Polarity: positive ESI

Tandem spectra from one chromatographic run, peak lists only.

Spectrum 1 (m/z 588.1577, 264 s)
strong (>30%): 207.9902 249.9985 267.0042 280.0113 340.0316 357.0432 453.0589
medium (5-30%): 136.0609 145.9540 204.9770 218.1127 236.0075 240.9915 248.9962 250.0279 252.9831 256.0677 261.9993 277.9944 357.0263 363.0569 394.0835 397.1436 456.0876 457.0724 473.9285 569.1241 588.1552

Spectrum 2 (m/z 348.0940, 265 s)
strong (>30%): 136.0638
medium (5-30%): 98.8578 116.9592 118.0860 119.0344 137.0738 158.0648 171.0645 185.1023 188.9227 196.0865 197.0975 205.0593 214.8966 220.9051 228.8985 244.9520 246.1004 262.0425 266.1572 285.1064 294.3485 311.0597 330.0931 330.2572
weak (<5%): 156.1824 174.1214

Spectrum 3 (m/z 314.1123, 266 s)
strong (>30%): 97.0280 136.0620
medium (5-30%): 119.0356 137.0636 164.0556 296.0797
weak (<5%): 137.0455 143.0138 148.0627 165.0630 178.0700 179.0361 232.0851 248.0787 250.0941 278.0726

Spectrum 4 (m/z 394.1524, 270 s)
strong (>30%): 84.0420 118.0644 118.0860 130.0499 156.0423 175.0388 175.0629 176.0741 185.0690 202.0494 203.0799 204.0642 220.0574 238.0698 248.0526 249.0536 249.0648 265.0271 265.0764 278.1051 312.0989 331.0941 332.1220 349.1595 376.1068 376.1248 377.0927 378.1566

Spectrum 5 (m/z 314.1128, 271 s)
strong (>30%): 97.0274 136.0592 136.0661 187.0801 187.1071 248.0970 253.1111 278.0916
medium (5-30%): 98.0588 112.1198 137.0577 143.0155 163.0850 172.1213 173.9881 201.1043 202.1041 203.9473 209.9481 213.9775 221.0348 223.0901 232.0755 243.0415 254.9543 270.1505 302.0355 303.9995

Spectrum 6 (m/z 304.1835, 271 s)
strong (>30%): 201.1038 260.1748
medium (5-30%): 97.0503 100.9694 112.0857 171.0966 171.1066 176.0863 187.1050 191.1036 199.1704 202.1014 215.0964 228.8916 233.0840 242.9866 246.1370 253.8848 254.0800 261.1982
weak (<5%): 100.9987 115.0811 143.0704 144.0829 194.9478 260.1971 261.1833 266.9020

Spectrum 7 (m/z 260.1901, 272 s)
strong (>30%): 130.0505 136.9530 159.9667 159.9767 176.9841 177.9798 195.1071
medium (5-30%): 84.0448 102.9449 118.9437 120.0823 130.0875 131.0899 132.9975 142.9605 148.9907 153.9557 154.9662 156.0615 176.9975 177.9979 178.9858 178.9939 180.9747 187.0005 194.9955 197.0064 205.1207

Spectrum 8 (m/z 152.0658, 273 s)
strong (>30%): 110.0337 128.0456 135.0304
medium (5-30%): 75.9033 86.0977 87.0492 93.0551 109.0659 110.0738 133.0832 134.9866 136.8713

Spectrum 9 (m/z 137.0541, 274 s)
strong (>30%): 94.0403 105.0386 110.0354 119.0345
medium (5-30%): 78.8875 90.9014 92.0228 102.0150 105.0791 107.0529 107.9513 111.0186 112.0517 113.9622 119.0461 135.0009 135.0525

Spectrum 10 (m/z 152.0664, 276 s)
strong (>30%): 110.0355 135.0304
medium (5-30%): 96.0785 105.0696 109.0451 109.0546 111.0348 128.0596
weak (<5%): 82.0374 102.9480 110.0578 135.0827 146.9952

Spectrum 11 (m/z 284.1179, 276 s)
strong (>30%): 152.0568
medium (5-30%): 110.0358 135.0302 153.0400 153.0603
weak (<5%): 128.0454

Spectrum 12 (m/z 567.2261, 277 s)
strong (>30%): 152.0568
medium (5-30%): 152.0683 153.0573 284.1043
weak (<5%): 86.0608 145.0492 153.0415 168.0625 172.9779 201.0245 214.9842 281.1089 283.0063 285.1142 300.1660 307.0391 315.1064 332.3665 336.0382 346.7722 368.9522 373.0478 397.0704 403.8927 425.9935 526.1622 526.1868 556.0465

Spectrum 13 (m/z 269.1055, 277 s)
strong (>30%): 136.0618 137.0446
medium (5-30%): 110.0326 110.0695 119.0346 136.0773 137.0623 138.0514 150.9695 185.1095 222.1619
weak (<5%): 83.0583 99.0543 105.0445 109.0563 118.0893 121.0875 122.0581 152.0737 157.0618 167.9554 177.1014 180.0738 188.9438 193.9445 194.1833 223.1953 237.0764

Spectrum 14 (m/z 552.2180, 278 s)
strong (>30%): 152.0565 284.1009
medium (5-30%): 109.0755 136.0612 137.0451 151.0466 154.0471 167.0836 184.0956 217.0970 231.9939 254.9421 272.0990 285.0392 300.9988 321.0719 354.0508 371.0842 374.0389 388.1859 390.0370 397.1283 416.0677 425.1061 444.8195 491.1246 495.1019 498.5823

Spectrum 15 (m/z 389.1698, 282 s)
strong (>30%): 129.0890 130.0437 130.0656 135.0916 136.0595 149.0196 150.0248 158.0639 167.0371 170.0449 185.0685 185.0879 202.0933 243.1226 246.0338 247.0765 260.1070 261.1066 287.1510 331.1348 333.1261 383.8129 389.1645
medium (5-30%): 188.9817 291.0590 304.0182 326.1444 352.1953

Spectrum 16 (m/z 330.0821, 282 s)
strong (>30%): 136.0633
medium (5-30%): 102.0429 130.0473 136.0755 137.0648 152.0586 153.0058 161.0873 161.1320 172.0570 185.0752 188.0715 202.0976 205.9415 213.8835 219.0660 220.0686 232.0965 236.0969 247.1083 252.1389 253.9921 283.0526 287.0354 295.8395 312.0865 313.1827 328.0909

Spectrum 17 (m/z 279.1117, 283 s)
strong (>30%): 149.0229 153.9566 176.9842 194.9966
medium (5-30%): 90.9499 100.9685 118.9410 121.0729 129.9844 130.9921 132.9939 133.0319 135.9430 136.9560 150.0309 152.0617 153.9778 158.9725 173.0522 177.0046 179.0004 201.0489 203.0014 205.0150 214.0649 219.0599 236.0377 238.0423

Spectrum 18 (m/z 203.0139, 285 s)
strong (>30%): 86.0599 140.0682 140.0770
medium (5-30%): 90.9452 98.0603 102.9542 107.9481 116.9724 118.9393 125.9600 132.9808 136.9537 139.9456 141.0724 143.0777 144.0021 146.9637 146.9730 147.8651 149.9892 152.9793 156.0773 159.9682 168.0625 179.9650 184.1392 186.0804 187.0757

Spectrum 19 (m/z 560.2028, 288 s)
strong (>30%): 156.0101 431.1227
medium (5-30%): 110.0626 128.0163 136.0612 152.0567 155.0786 164.0149 181.0404 183.0275 186.1054 195.0910 199.0537 245.0958 248.0549 302.0768 314.0421 328.0881 356.0757 361.0499 396.9758 432.1101 441.9958 478.5319 484.5349 508.8620 542.1501 548.8432

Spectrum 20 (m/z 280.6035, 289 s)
strong (>30%): 149.0213 153.9551 156.0112 219.0559 279.0939
medium (5-30%): 84.0433 95.0522 121.0412 129.0705 130.0514 135.9412 135.9509 136.9544 137.0675 154.0769 154.9627 162.9618 163.9785 167.0333 168.0614 176.9853 178.9991 182.0295 195.0837 196.0031 207.1131 219.0848 220.0754

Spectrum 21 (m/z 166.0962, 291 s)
strong (>30%): 103.0545 120.0811
medium (5-30%): 91.0542 104.0574 121.0843
weak (<5%): 93.0701 107.0498

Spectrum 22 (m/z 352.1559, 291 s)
strong (>30%): 249.0703 290.1322 308.1435
medium (5-30%): 107.0552 118.0895 120.0815 121.0833 166.0797 166.0855 170.0784 170.0876 190.0607 220.0620 231.0618 233.0715 250.1209 260.0776 274.0976 275.1039 291.1295 308.1707 309.1478 350.1370
weak (<5%): 152.0718 167.0954 232.0772 242.0768 308.2040

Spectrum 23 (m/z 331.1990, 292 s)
strong (>30%): 120.0808 166.0869
medium (5-30%): 103.0540 121.0845 167.0909 186.1148
weak (<5%): 91.0570 107.0497 120.1017 144.0823 149.0631 158.0973 185.0740 185.1103 187.1229 202.1298

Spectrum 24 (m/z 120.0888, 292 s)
strong (>30%): 103.0542
medium (5-30%): 91.0539 93.0701 102.0473 104.0575
weak (<5%): 77.0376 92.0585 118.0657 118.0682 118.0853

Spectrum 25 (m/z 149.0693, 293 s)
strong (>30%): 103.0549
medium (5-30%): 78.0468 79.0544 91.0546 93.0551 93.0716 103.0706 104.0740 121.0286 122.0682 131.0566 132.0539 136.9501 147.0899
weak (<5%): 77.0398 78.0062 92.0581 102.0444 103.1391 104.0584 105.0524 119.0779 121.0656 137.0881

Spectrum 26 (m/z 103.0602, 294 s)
strong (>30%): 77.0395 81.0339 95.0490
medium (5-30%): 79.0535 95.0146 96.0365

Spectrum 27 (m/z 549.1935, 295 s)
strong (>30%): 340.0929 385.0848 386.0876
medium (5-30%): 110.0273 120.0830 121.0858 154.0452 176.0153 179.0031 188.0663 192.0085 199.9727 206.9952 238.0079 238.0189 294.0346 294.0808 295.0863 318.0533 339.0701 340.0770 368.0707 381.0200 383.0887 385.1290 386.0535 412.7955 461.0336

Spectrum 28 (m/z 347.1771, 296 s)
strong (>30%): 102.0918 304.1471 330.1301
medium (5-30%): 120.0787 122.0716 130.0552 134.0703 135.0560 146.0650 147.0732 162.0654 162.1031 173.1169 174.0636 178.1296 190.1008 196.1165 202.1010 204.0872 216.0741 219.1314 268.1278 286.1361 294.1143 312.1190 314.1164 326.1804 330.1759

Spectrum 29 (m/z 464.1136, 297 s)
strong (>30%): 252.0725
medium (5-30%): 136.0606 162.0774 188.0573 192.0538 206.0696 234.0621 253.0737
weak (<5%): 253.0912

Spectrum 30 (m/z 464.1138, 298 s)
strong (>30%): 252.0719
medium (5-30%): 136.0622 162.0777 188.0576 192.0512 206.0679 253.0762
weak (<5%): 137.0626 148.0648 162.0919 163.0784 163.0881 193.0556 234.0537

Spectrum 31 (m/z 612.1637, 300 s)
strong (>30%): 130.0465 177.0260 231.0497 421.0838 550.1288 571.4024
medium (5-30%): 140.0126 146.1668 226.1093 232.0568 248.0525 259.0354 275.8897 289.1348 294.0019 326.0753 331.1787 334.1551 344.0835 372.1170 379.9001 397.0368 434.1395 458.5586 496.4858 500.9368 594.1995 605.7936

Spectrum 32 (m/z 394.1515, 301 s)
strong (>30%): 84.0406 103.0522 120.0429 148.0761 156.0416 158.0603 175.0379 176.0766 202.0574 203.0817 248.0501 248.0590 248.0719 265.0822
medium (5-30%): 130.0644 132.0821 147.0474 147.0742 159.0885 186.0558 186.0798 214.0940 227.0656 243.1131 245.0572 247.0674 249.0776 288.1049

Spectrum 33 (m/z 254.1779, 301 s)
strong (>30%): 195.1139
medium (5-30%): 122.1006 125.0692 154.0734 167.0388 167.1440 193.0838 196.1167 196.1387 237.1381
weak (<5%): 79.0549 90.9437 98.0573 106.0653 124.0807 128.0596 135.9595 137.1114 153.0834 158.0783 175.0721 190.9650 194.0938 194.1233 197.1211 238.0296 240.0746 252.1462

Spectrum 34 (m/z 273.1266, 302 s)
strong (>30%): 98.0594 126.0900 140.0286 141.9575 143.1180 144.9595 176.9848 179.0696 186.9333 188.0715 192.0645
medium (5-30%): 84.0448 85.0399 105.0681 125.1521 129.1081 130.0473 133.0338 140.0144 143.0429 156.0945 157.0906 182.0781 183.0834 204.1463 207.0084 240.1410 256.1363

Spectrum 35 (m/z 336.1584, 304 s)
strong (>30%): 233.0737 292.1464
medium (5-30%): 93.0448 93.0729 98.0043 107.0703 110.0658 111.0235 125.0195 130.0526 133.0585 136.0614 154.0528 165.0359 173.0726 189.0595 201.0587 208.1531 209.0928 212.1118 214.8877 215.8874 217.0925 218.9550 233.1074 279.8936 290.1013 293.1532

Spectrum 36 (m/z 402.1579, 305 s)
strong (>30%): 106.0653 113.0603 120.0739 130.0495 142.0523 162.0135 168.0387 168.0665 173.9739 183.1103 203.0803 203.9363 212.0895 223.0307 226.9433 227.1348 235.0725 236.1134 256.0726 271.0647 273.0948 281.0986 294.1200 302.0701 317.8434 344.1176 352.1465 383.1474

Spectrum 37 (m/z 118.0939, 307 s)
strong (>30%): 91.0532 92.0478 103.0511 111.9837
medium (5-30%): 70.9830 96.9975 105.0445 113.9622

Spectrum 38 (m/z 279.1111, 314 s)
strong (>30%): 136.9545 149.0237 153.9586 158.9761 176.9850 194.9952
medium (5-30%): 95.0445 135.9422 136.0612 148.9909 149.0362 152.0556 152.0653 153.0711 167.0369 173.0528 177.9861 178.9888 178.9998 196.0049 197.0093 202.9971 205.0128 219.0350 221.0098 236.0341 248.1128 250.1191

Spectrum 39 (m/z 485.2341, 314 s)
strong (>30%): 109.0739 184.0769 201.0808 226.8961 230.0779 238.1219 248.0899 269.9996 315.0032 424.8000 430.0664
medium (5-30%): 90.9481 156.9697 180.0738 184.1081 186.1200 199.0753 234.9692 236.1369 240.0983 248.1176 267.1196 277.1014 306.1278 320.8882 328.2379 372.0491 373.1335

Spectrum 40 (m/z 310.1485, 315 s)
strong (>30%): 116.0504 121.0947 149.0368 162.0538 163.0616 163.0819 264.1210 292.1227
medium (5-30%): 83.0164 91.0605 110.0963 112.0436 114.1045 130.0735 148.0644 160.0767 161.0718 161.0835 164.1188 183.0896 192.1375 210.0479 211.0942 212.9644 234.0760 235.0959 247.0433 249.8779

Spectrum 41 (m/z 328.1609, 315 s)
strong (>30%): 264.1249 292.1191 310.1294
medium (5-30%): 103.0567 120.0809 121.0888 132.0814 161.0707 166.0855 167.1064 178.0868 244.0945 246.1140 282.1327 286.1556 293.1170 310.1568 311.1303 311.1390 326.1628
weak (<5%): 107.0473 121.0854 131.0531 138.0580 148.9825 167.0981 198.0885 265.1236

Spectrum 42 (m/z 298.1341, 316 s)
strong (>30%): 166.0721
medium (5-30%): 149.0474 166.0937 167.0559
weak (<5%): 84.0462 91.0532 98.0603 109.0499 116.0702 121.0757 128.0371 130.0508 150.0511 151.0786 153.0361 154.0395 154.0851 167.0677 167.0776 170.0669 174.9769 201.1065 209.8926 211.0942 224.9988 235.1147 238.0745 239.1291

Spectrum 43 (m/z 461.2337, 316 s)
strong (>30%): 136.0620 192.0539 213.1369 252.0700 451.2515
medium (5-30%): 84.0757 98.0710 125.0802 134.0970 162.0875 168.0347 177.0342 213.9372 214.1411 231.9752 236.1557 244.0783 252.0903 255.0790 269.0521 291.1008 292.0941 302.8528 328.1713 342.1185 354.1026 402.2331 417.1363

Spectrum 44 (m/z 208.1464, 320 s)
strong (>30%): 125.0002 149.0603 165.0405
medium (5-30%): 79.0562 103.0552 104.0584 106.0747 120.0789 121.0909 125.0289 130.0630 133.0638 133.0726 135.1058 141.0524 144.0498 149.0178 151.0767 152.0473 154.9643 160.0418 167.9851 190.0987 192.1388 193.1055 195.0440 196.1123 198.9242

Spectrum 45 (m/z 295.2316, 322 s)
strong (>30%): 152.0589
medium (5-30%): 82.0693 84.0799 103.0534 118.0511 118.0644 118.0885 120.0789 122.0699 130.0892 135.0204 135.0293 139.1078 150.0511 151.0842 153.0431 155.0329 160.0050 163.0869 167.1152 176.9873 207.1097 208.1155 214.1231 236.1769 277.1931 278.1140 293.1180

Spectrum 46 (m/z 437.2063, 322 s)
strong (>30%): 138.0563 168.0636 177.0423 396.2198 419.1585 421.1631 435.1366
medium (5-30%): 126.0511 137.0451 153.0664 167.0776 194.9499 201.9888 216.0854 217.0225 224.9254 226.0149 257.1074 280.1601 316.1263 328.0548 331.2122 336.1477 342.1242 344.1687 349.9122 364.0230 387.3690

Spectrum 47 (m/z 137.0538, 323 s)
strong (>30%): 102.0893 107.0498 110.0326 116.0207 119.0405
medium (5-30%): 91.0503 91.0576 122.1003

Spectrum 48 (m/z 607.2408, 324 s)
strong (>30%): 253.9970 272.1207 290.1289 310.0476 337.0970 379.1456 412.0245 412.0742 419.9236
medium (5-30%): 137.0451 140.0705 181.0942 215.0134 216.0112 216.0764 219.0479 241.0314 246.0962 259.0403 271.0495 460.2286 472.1339 508.0439 512.4285 531.1427 544.0016 565.0203 568.9278

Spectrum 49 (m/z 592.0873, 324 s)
strong (>30%): 185.1006 225.0321 243.0400 265.0570 284.1147 290.1308 291.0355 316.0390 318.0377 370.0431 382.0458 416.0533 426.0310 426.0461 532.0498
medium (5-30%): 110.0257 160.9785 231.0182 243.0940 247.0553 321.1241 330.0154 335.0372 340.0462 348.0162 367.4154 461.0382 461.0550

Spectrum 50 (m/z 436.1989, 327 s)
strong (>30%): 111.0799 185.0981 271.1072 290.1021 307.1341 308.0915 417.3708 418.1561
medium (5-30%): 116.0174 122.0936 135.0418 142.0322 144.0113 162.0349 164.0561 179.0461 180.0985 187.0778 204.0981 208.0736 208.0978 215.8987 243.0916 289.1218 304.0342 383.9268 391.2079 393.1754

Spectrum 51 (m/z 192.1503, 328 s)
strong (>30%): 105.0702 133.0645 135.0429
medium (5-30%): 79.0535 89.0414 103.0567 105.0932 106.0731 107.0508 118.0843 134.0678 135.0625 176.0822
weak (<5%): 90.0437 90.8963 91.0547 95.0475 95.0564 96.0575 103.0754 105.0461 108.9109 109.0739 122.0361 136.0630 143.0722 176.1066 177.0056
